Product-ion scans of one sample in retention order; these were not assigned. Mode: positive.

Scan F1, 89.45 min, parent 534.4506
mz,intensity
227.2100,35
344.0639,52
348.0929,49
367.1605,48
372.1641,44
373.1950,34
387.2832,36
415.3583,41
420.3372,49
428.9636,46
432.4084,42
434.3463,37
437.1973,44
446.1897,163
449.1982,110
450.1635,69
452.2334,157
453.1896,66
457.3412,33
460.2281,110
474.3105,278
475.2199,46
476.2698,125
477.2055,109
489.2755,52
490.6002,51
492.5513,41
498.2636,50
499.3283,106
514.4651,35
515.3221,35
516.4633,490
517.3191,357
517.9335,38
525.6391,123
534.4437,999

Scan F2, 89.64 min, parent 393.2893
mz,intensity
133.1106,102
175.1365,52
193.0878,127
200.0175,59
205.0887,48
209.0205,53
211.0427,74
219.1042,63
223.1825,87
229.0447,121
242.2052,67
247.1262,59
253.8574,109
259.0688,40
261.0929,120
262.0925,107
265.1528,218
279.1795,108
281.1317,205
287.0269,41
293.2242,116
305.3416,178
307.9799,126
311.2064,302
312.0238,70
322.3105,118
325.9269,49
331.2729,87
333.1683,212
334.2181,123
337.1247,108
347.0740,70
348.3193,51
365.3431,79
375.3012,999
376.1528,88

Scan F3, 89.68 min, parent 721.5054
mz,intensity
329.2836,123
341.3727,106
357.7253,110
375.2092,132
385.3086,166
423.1004,140
425.3427,210
435.3192,168
445.0807,155
479.2721,107
508.2658,105
519.2628,206
533.3279,292
537.5050,137
547.6179,284
552.3880,152
554.0520,187
577.5013,110
582.0078,111
589.2338,217
591.3225,157
592.8479,175
605.4070,261
611.5428,107
629.7722,119
633.3894,388
636.0049,580
639.3132,572
647.6448,262
658.6868,116
661.1409,883
661.7623,155
663.3397,292
702.9163,369
703.6017,999
704.4973,166

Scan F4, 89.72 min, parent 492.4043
mz,intensity
210.0859,31
256.1378,46
270.2523,241
271.1175,32
284.1460,32
325.1806,85
357.2236,50
358.1382,51
365.2308,43
377.1241,35
403.1436,38
404.3188,63
407.1282,138
410.2737,85
418.2336,30
429.2072,42
432.3261,208
434.2051,111
447.3918,999
448.1570,41
474.4287,401
475.4165,102
476.9376,32
483.7189,166

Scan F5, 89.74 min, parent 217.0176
mz,intensity
90.9448,68
115.1031,696
119.0443,84
129.0056,69
130.0515,54
146.9893,159
155.1776,711
157.0427,999
161.0885,144
173.0275,277
175.0569,709
189.1320,137
199.1319,972
199.8626,137

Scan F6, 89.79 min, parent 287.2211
mz,intensity
105.0177,37
123.1011,38
154.9653,41
177.0849,999
204.9109,63
213.0407,37
223.0427,52
225.0230,32
227.0551,102
231.1333,51
241.1970,121
243.0734,39
245.1144,57
259.2314,50
269.1350,180

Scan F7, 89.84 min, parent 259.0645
mz,intensity
97.0865,97
101.0463,46
117.0616,117
123.0051,71
129.1739,131
131.0735,61
137.0346,71
156.9389,401
163.1753,114
168.0587,36
171.0760,50
173.1085,200
174.8730,108
178.0381,46
182.0615,38
183.1033,83
185.1630,73
187.1609,257
191.1262,269
194.9763,47
196.0539,77
198.1532,37
199.0602,285
201.0909,107
203.1596,293
211.1646,97
212.1396,189
213.2050,367
215.0182,250
217.0705,801
226.0872,98
231.2350,169
241.2173,999
242.2015,175
249.7260,213

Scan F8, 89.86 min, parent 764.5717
mz,intensity
579.5604,55
623.5182,999
679.4164,80
704.5828,38
705.7140,38
706.9233,118
746.6946,96
747.6980,78

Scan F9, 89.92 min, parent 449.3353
mz,intensity
124.8476,703
135.8796,625
141.1052,701
149.0232,999
150.0245,751
159.0721,656
218.8824,627
362.8911,749
411.8855,699
431.8345,708

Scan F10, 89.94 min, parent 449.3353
mz,intensity
141.0600,139
197.0885,51
279.1481,49
288.1561,51
289.0391,54
290.2996,116
291.1826,129
308.0332,79
309.2401,216
317.1977,98
333.2430,159
335.2093,61
337.3079,108
344.2153,51
345.1726,50
347.3010,181
361.2436,226
364.0829,139
365.1584,106
367.1165,151
371.3730,58
375.3532,75
383.3989,49
387.2964,63
389.2674,385
390.3001,192
391.1953,358
391.8393,75
403.3653,79
405.2302,86
413.3098,124
415.2390,58
419.4535,76
421.3964,59
431.2787,999
432.2766,182

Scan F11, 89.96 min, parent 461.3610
mz,intensity
99.0366,103
141.0514,277
149.0236,99
155.1185,390
181.0887,119
211.0320,141
255.1467,673
269.1652,321
283.1560,100
289.1485,662
303.0980,499
307.2625,333
313.0942,175
315.0333,153
319.2393,101
321.1547,361
325.1626,103
329.2315,250
348.3119,112
363.3168,99
371.1921,122
373.3542,292
376.0376,286
377.2882,130
378.9977,284
385.4471,105
387.2117,310
399.3485,95
401.1737,437
403.2359,218
417.3389,95
419.3301,282
425.2483,137
443.3263,999
444.2842,298
452.5269,136

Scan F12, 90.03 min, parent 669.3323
mz,intensity
283.2617,912
284.2601,103
311.3333,874
312.1639,118
313.0997,132
363.3319,111
367.2762,118
391.1938,96
424.0034,94
425.4181,101
446.6762,113
467.1931,146
469.1046,170
483.5662,269
484.6612,91
497.0051,108
501.3422,114
525.3555,106
548.8273,88
550.7268,167
567.3742,148
571.5404,161
579.2745,92
581.3713,142
582.5765,89
584.1122,538
585.7692,120
595.3602,156
609.9091,552
611.0370,999
639.4974,117
642.1136,95
650.8755,192
651.5303,528
652.2324,248
660.2296,157

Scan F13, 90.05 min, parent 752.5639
mz,intensity
251.0815,89
305.1641,80
330.1957,119
361.2994,381
364.2863,587
389.2990,125
392.2208,999
405.2669,114
469.2975,74
485.1162,67
490.2419,82
520.3760,127
563.7292,126
585.2065,68
590.4597,118
609.2866,99
611.6854,69
617.1863,73
622.5139,113
636.3936,200
647.1731,72
654.5900,173
667.4265,197
669.9033,197
676.1067,139
690.7020,109
692.3934,438
693.5527,257
694.4011,141
708.6178,175
709.4961,251
716.3218,228
717.5629,75
734.4032,744
735.5310,665
743.4918,107

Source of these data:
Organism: Mus musculus
Mass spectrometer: LTQ Orbitrap Velos
Study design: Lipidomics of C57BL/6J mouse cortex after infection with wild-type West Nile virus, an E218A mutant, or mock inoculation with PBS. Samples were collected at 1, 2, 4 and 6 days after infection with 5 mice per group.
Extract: MPLEx chloroform/methanol, lipid phase
Time: 1 days
Method: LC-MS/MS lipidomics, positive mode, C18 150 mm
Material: brain cortex
Treatment: wild-type West Nile virus
Strain: C57BL/6J
Project: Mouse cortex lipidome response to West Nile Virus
